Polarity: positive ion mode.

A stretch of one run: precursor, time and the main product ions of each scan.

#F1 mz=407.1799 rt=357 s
84.0438,41
97.0260,15
120.0719,15
121.0754,12
130.0515,22
132.0793,100
133.0865,13
145.0741,30
147.0934,13
152.9430,13
166.0421,13
175.0845,21
187.0692,14
201.1041,13
228.0700,13
241.1105,15
244.0614,24
250.1011,14
253.1997,15
261.0877,92
262.0944,23
271.1855,13
274.0746,14
278.1105,52
297.9706,13
300.1255,13
315.1273,13
318.1418,23
328.1433,15
331.1924,13
333.7128,14
365.0075,13
388.2036,14
390.2210,13
405.1392,13
405.1776,17

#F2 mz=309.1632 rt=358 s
84.0432,46
87.0490,56
98.9840,53
102.0566,47
110.0575,60
120.0817,67
130.0473,100
138.0916,54
142.0721,54
148.0734,54
154.0848,54
157.0711,60
159.1365,49
168.1020,53
171.0142,65
173.1045,98
175.1205,47
178.0824,49
188.0995,81
188.1112,51
191.1172,56
194.0786,46
204.1111,58
209.1103,51
214.1073,53
221.1781,51
223.1060,47
225.0079,51
225.1089,47
234.9996,63
244.1284,47
244.8872,51
258.0753,53
259.1092,53
270.1856,49
291.1387,67

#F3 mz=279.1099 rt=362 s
84.0755,8
107.0574,8
118.0724,8
118.9425,10
130.0505,8
135.9458,22
136.0735,8
136.8764,8
136.9524,31
136.9632,13
148.9915,9
149.0259,83
150.9703,8
153.9533,31
154.0792,11
158.9736,30
161.8944,8
165.9995,10
171.0703,8
172.0046,8
175.0824,12
176.9853,100
177.9782,8
178.9967,11
178.9995,13
179.9729,8
193.0954,8
196.0004,16
201.0477,12
202.9968,16
205.0153,10
219.0569,24
219.0908,8
236.0328,18
238.0460,10
238.9988,8

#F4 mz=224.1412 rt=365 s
90.0494,5
91.0540,100
92.0615,10
93.0687,46
103.0565,7
104.0566,7
107.0732,8
113.9619,7
115.0529,6
119.0478,12
120.0568,6
120.0823,18
121.0659,32
121.0771,5
123.0439,11
135.0361,5
136.0413,7
136.0721,19
147.0395,12
152.0715,5
163.0417,6
163.0817,9
163.0984,5
165.0559,87
165.0754,13
166.0589,8
166.0786,10
166.0900,16
176.0535,6
178.1273,5
180.1003,7
182.0304,5
189.1225,6
197.1080,6
221.9642,6
222.1512,5

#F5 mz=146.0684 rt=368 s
89.0390,29
90.0426,7
90.9961,2
91.0550,64
91.0636,16
92.0593,2
94.0455,2
102.0550,5
103.0529,3
104.0488,3
104.0582,2
115.0552,17
116.0637,10
117.0562,29
117.0714,15
118.0640,100
119.0666,17
128.0506,6
130.0523,3
142.0703,2
143.0723,16
143.0976,3
144.0804,50

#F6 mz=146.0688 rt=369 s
74.0145,2
84.0418,3
89.0398,36
90.0441,18
91.0545,61
92.0570,9
94.0366,6
101.0353,3
102.0411,3
102.0983,2
103.0534,3
105.0317,3
114.0469,3
115.0496,2
116.0500,9
116.9605,2
117.0577,28
117.0694,36
118.0652,100
118.0761,29
119.0677,9
119.0826,3
128.0462,12
128.1390,3
128.9861,4
129.0573,4
137.0359,4
142.0637,3
143.0727,38
144.0809,68
144.0944,9
144.1047,3

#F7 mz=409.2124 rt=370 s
118.0653,7
132.0818,4
143.0729,2
144.0813,12
146.0599,44
147.0640,4
159.0925,6
170.0611,5
188.0708,100
188.0961,5
189.0742,11
205.0979,55
206.1003,5

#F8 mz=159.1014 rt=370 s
77.0450,9
84.9550,9
88.9704,8
89.0384,20
90.0349,9
96.0558,9
103.0503,12
104.0503,10
105.0725,8
113.0714,11
113.9660,20
114.0960,9
115.0398,10
115.0570,21
116.0468,9
116.0616,6
116.1260,7
117.0577,69
118.0641,11
118.8689,6
119.0692,10
128.9443,11
130.0653,92
130.9844,9
132.0712,15
132.0810,100
132.1035,19
133.0847,12
142.0615,70
143.0757,20
150.9541,10
150.9936,9
156.0578,11
157.0711,9

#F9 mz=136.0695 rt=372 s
84.0699,43
91.0604,100
91.0750,69
92.0241,80
92.0491,97
94.0410,66
105.9232,34
106.9893,94
109.0657,66
118.9406,57
119.0392,66
119.0492,80
120.0467,69

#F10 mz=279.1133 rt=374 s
84.9847,8
103.0526,14
114.0551,11
120.0803,15
121.0258,12
122.0615,17
129.0638,17
131.0528,8
135.9440,13
136.9528,20
136.9658,13
149.0223,95
149.0495,20
150.0489,8
153.9561,48
154.0772,12
162.9689,16
171.0352,14
173.0536,14
176.9858,100
177.9910,24
179.0009,23
195.1079,12
201.0468,28
203.0000,23
205.0188,13
211.0918,9
214.0647,10
219.0548,40
219.0702,20
220.0366,12
220.0548,15
221.0119,10
233.0906,18
235.1099,9
279.1159,18

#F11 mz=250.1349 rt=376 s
84.9593,37
91.0603,55
95.0129,39
95.0592,45
97.0169,52
106.9877,41
109.0672,42
110.0607,72
115.0562,42
115.0857,37
117.0673,73
119.0859,37
122.0594,77
133.9691,42
144.0808,41
145.0747,42
147.0872,90
158.1146,38
166.9448,42
167.9620,79
173.0622,68
174.0807,38
175.0767,63
176.9850,41
179.0807,42
189.0320,38
191.0325,39
191.0685,38
191.7759,58
193.0883,100
204.0783,45
223.1449,45
232.1008,90
235.1756,51
248.1102,39
248.2380,39

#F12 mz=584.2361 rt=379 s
130.0278,15
130.0540,16
138.0232,16
149.0754,14
169.1336,14
177.0339,14
184.0892,14
191.0367,16
215.0468,14
228.1301,14
231.0392,34
231.0666,15
231.2090,16
245.0980,20
259.1042,18
320.1151,16
321.1073,14
321.9583,16
325.0945,20
325.1071,23
337.0152,18
342.8661,17
360.1687,19
410.0934,15
426.0371,15
429.1424,17
436.9375,22
454.1444,100
460.6583,16
477.6710,15
481.0931,17
493.5559,15
500.5661,15
568.2026,16
570.6079,20
581.6752,18

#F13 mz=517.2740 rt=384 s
93.0549,4
97.0441,4
106.0634,4
121.0770,37
121.0879,10
122.0696,4
122.0793,9
147.0581,4
149.0231,4
172.1050,4
182.0903,5
184.0081,4
186.1032,8
187.0887,7
187.1131,7
191.0833,4
201.0911,4
206.0951,4
208.0999,4
210.1986,4
232.1086,28
232.1303,6
233.0904,9
233.1194,6
250.1195,100
251.1239,20
308.1731,7
369.0429,4
370.2290,4
380.8789,4
391.0287,5
397.9702,4
414.0711,4
437.0079,4
441.0558,4
499.2278,5

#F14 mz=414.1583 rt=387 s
85.0792,12
111.0265,28
134.0134,14
135.0260,35
136.0574,18
147.0271,25
164.0531,100
164.0751,16
182.0614,13
182.0908,26
199.0686,15
250.0533,77
250.0706,20
251.0506,16
251.0547,21
251.0897,17
254.0847,13
266.1240,16
267.0790,64
267.0922,41
268.0692,32
268.0833,17
280.0855,13
285.1025,20
293.0992,18
293.1077,18
321.0931,28
336.1114,12
339.0979,15
365.1537,13
383.2188,14
393.2447,16
393.7123,14
394.0204,20
396.1260,37
412.2372,25

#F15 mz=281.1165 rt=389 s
80.0555,7
85.0510,8
91.0545,7
91.0647,8
103.0549,7
116.9655,9
118.9434,12
121.0266,9
132.9699,8
135.0421,10
135.9438,11
144.1837,8
146.0074,7
148.0939,7
149.0223,92
150.0236,12
156.0750,8
156.9963,8
162.0405,10
165.1124,9
170.9401,7
171.0379,11
179.0008,14
179.0254,9
179.1647,9
183.0355,9
186.1302,8
196.0027,8
201.0427,25
204.0367,10
219.0558,33
262.1191,8
265.0917,10
265.1814,10
275.0536,8
279.0945,100

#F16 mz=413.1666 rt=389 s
136.0621,53
136.0833,3
137.0634,7
162.0403,53
163.0466,6
268.1017,2
281.0984,100
281.1336,5
282.1013,16
282.1458,2

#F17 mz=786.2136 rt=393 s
136.0617,38
137.0683,11
162.0483,5
243.0985,5
250.1204,4
261.0594,4
288.0896,5
330.0761,4
333.1145,4
336.1192,4
341.0967,4
348.0698,95
349.0740,13
359.1367,6
396.1019,13
421.0754,9
421.0956,9
422.1060,4
432.2017,4
439.1016,100
439.1433,7
439.1610,4
440.1027,27
441.1023,6
451.0329,6
457.2508,4
503.1518,4
527.0291,4
535.1207,4
555.0282,4
555.2302,5
566.0461,5
648.1657,5
667.1424,5
690.0434,4
701.2029,4

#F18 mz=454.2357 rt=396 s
119.0491,12
120.0786,11
121.0756,31
122.0932,11
122.1237,11
158.0857,13
177.0380,11
177.1154,11
187.0873,22
212.1005,20
226.1045,12
232.1043,29
237.1187,11
250.1190,100
250.1345,39
250.1557,19
251.1227,23
251.1358,12
251.1577,14
252.1363,12
262.1230,11
265.1166,11
271.0821,14
277.1216,13
301.1367,11
305.9802,12
306.0552,11
330.0900,11
342.6648,14
349.1447,12
354.9178,11
365.0864,12
388.9307,12
397.0881,13
425.1180,12
431.4350,19

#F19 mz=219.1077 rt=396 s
77.0396,18
91.0522,37
97.0094,16
102.9492,18
107.9494,15
116.9655,16
118.9406,16
119.0742,18
125.9580,19
130.0470,24
131.0694,41
132.9946,35
133.0175,18
135.0450,15
135.9449,18
137.9567,15
143.9742,18
146.0573,16
148.9932,32
151.0820,20
152.9960,19
153.9537,18
158.9878,20
159.0851,35
159.9698,16
160.9763,20
162.9713,21
167.9769,21
170.9541,15
176.1490,20
176.9830,100
177.9870,29
178.9844,17
195.0010,20
205.0416,19
211.1785,18

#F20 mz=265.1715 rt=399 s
87.0832,23
103.0533,25
114.0191,23
118.0674,25
118.9406,23
120.0806,100
121.0417,23
121.0754,28
130.9441,22
145.0636,28
146.0258,24
149.0231,34
150.9917,23
154.9983,29
160.9977,26
162.1087,27
163.0710,35
164.9845,26
166.9606,23
174.0928,28
185.9423,24
198.9261,28
204.0027,46
204.9145,26
205.9391,41
210.0699,23
213.0490,27
216.9592,28
218.0858,31
218.1446,24
220.0843,27
239.0461,24
240.0293,43
243.1797,28
244.1283,34
247.1201,23

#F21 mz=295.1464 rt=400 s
84.0444,20
91.0557,4
93.0705,4
102.0530,4
103.0528,15
120.0807,100
121.0839,8
130.0500,10
131.0490,5
149.0592,7
166.0862,60
166.1139,4
167.0907,5
167.1020,3
186.0928,16
187.0935,4
232.0961,21
233.1021,3
278.1042,13

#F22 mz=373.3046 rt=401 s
84.0810,92
100.0254,15
120.0838,22
137.0932,14
158.0857,15
158.0973,15
167.0755,20
167.0853,16
168.0810,36
169.0867,23
171.0931,23
179.0438,27
180.0797,100
181.0933,27
182.0966,39
192.0800,27
192.1406,17
193.0946,15
199.1949,26
210.0886,20
210.1096,25
211.1012,31
212.0916,38
212.1116,15
227.1163,29
230.1259,28
232.1108,21
242.1048,78
242.1876,15
242.2122,23
256.0797,15
288.1904,17
296.1553,16
305.1373,17
355.2524,16
356.1591,81

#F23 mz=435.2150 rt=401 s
119.0490,11
130.0488,8
130.0646,17
132.0811,51
136.0770,8
148.0790,8
158.0615,97
163.1179,8
174.0221,8
175.1346,8
176.9931,8
200.0894,8
203.0731,15
204.0629,12
212.0693,8
218.0971,8
243.1233,13
266.0996,9
271.1116,100
271.1290,19
272.1084,19
289.1147,15
290.1529,14
294.0909,8
305.0410,8
307.1407,12
308.0656,9
313.0307,8
313.0863,12
354.1415,16
366.8728,9
378.8232,8
398.2451,8
401.0452,9
417.1742,41
418.1601,11

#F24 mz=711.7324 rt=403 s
129.1010,18
139.0882,5
157.0952,11
159.0775,5
173.1293,100
173.1510,7
174.1298,10
183.1110,9
201.1220,30
209.0936,6
226.1178,9
228.1360,22
244.0907,5
244.1289,7
262.1015,5
274.1042,12
284.1679,5
291.1429,5
300.1911,15
301.1939,5
311.1812,6
329.1760,12
358.1717,7
366.1771,9
400.2367,5
402.2043,9
418.2042,11
428.2437,6
428.2580,5
489.2247,6
527.3121,8
645.3160,6
645.6561,6
698.3039,6
705.6816,9
711.7385,5

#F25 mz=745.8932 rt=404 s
101.0715,70
110.0687,59
129.0973,89
186.0717,57
187.1110,57
198.0825,96
224.1292,59
230.1112,91
243.1057,55
251.1037,100
265.1042,57
299.1661,80
299.1783,89
323.1679,59
326.7415,59
362.1294,73
366.1713,87
396.9782,62
416.3481,59
417.1857,71
431.1680,55
446.1758,59
459.9750,57
489.1886,70
491.0526,68
512.2752,59
529.7739,59
570.7358,66
588.2945,71
615.7502,64
617.5483,62
628.2574,61
669.1591,66
693.8164,70
696.3106,93
717.2800,86

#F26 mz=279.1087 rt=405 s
98.0616,10
118.9431,14
120.0870,10
121.0428,13
128.0617,23
130.0435,9
130.0638,13
132.9899,21
133.0200,13
135.9458,15
136.9523,21
148.9903,20
149.0237,100
149.0334,37
149.0480,27
150.0237,25
153.9557,39
154.0773,15
154.9659,15
159.9660,10
162.9723,16
164.8725,9
166.0658,10
173.0441,11
176.9832,66
177.9908,13
179.0038,16
183.0388,19
187.0252,11
196.9961,19
201.0440,13
209.1147,10
219.0611,57
220.0616,16
234.0618,10
236.0344,14

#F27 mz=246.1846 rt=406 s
85.0282,100
86.0292,3
144.1018,3
158.0582,3
183.0686,3
187.0993,18
200.0027,2
246.1880,7

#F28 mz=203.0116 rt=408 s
72.9372,20
84.9607,100
85.9725,25
87.0318,10
100.9692,26
101.9808,21
107.0843,14
113.9619,27
117.9593,17
118.9439,25
119.9914,13
131.9849,26
132.0764,26
134.9792,19
143.0279,17
146.0573,23
149.9626,19
150.0395,26
158.9706,13
167.0061,23
169.0778,20
172.1130,19
176.9870,21
184.0766,20
186.1093,19
194.0253,10

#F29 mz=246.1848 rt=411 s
84.0809,3
85.0282,100
86.0322,7
144.1019,10
187.0962,36
188.1018,4

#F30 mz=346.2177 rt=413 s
83.0860,27
84.0474,28
86.0932,27
91.0545,21
96.0438,25
114.0534,26
128.0714,28
130.0644,20
134.0861,32
146.9949,25
156.0597,21
171.0081,21
172.0611,47
173.0723,23
181.9147,28
184.0953,29
186.1243,50
193.1137,22
194.1170,27
197.0908,24
200.0742,21
200.1283,100
203.1084,27
207.0764,24
217.1576,24
223.9069,24
231.0666,25
245.0381,24
258.0580,29
264.0757,30
280.1675,38
283.2146,24
327.1982,60
329.1688,42
330.1956,21
346.2145,45
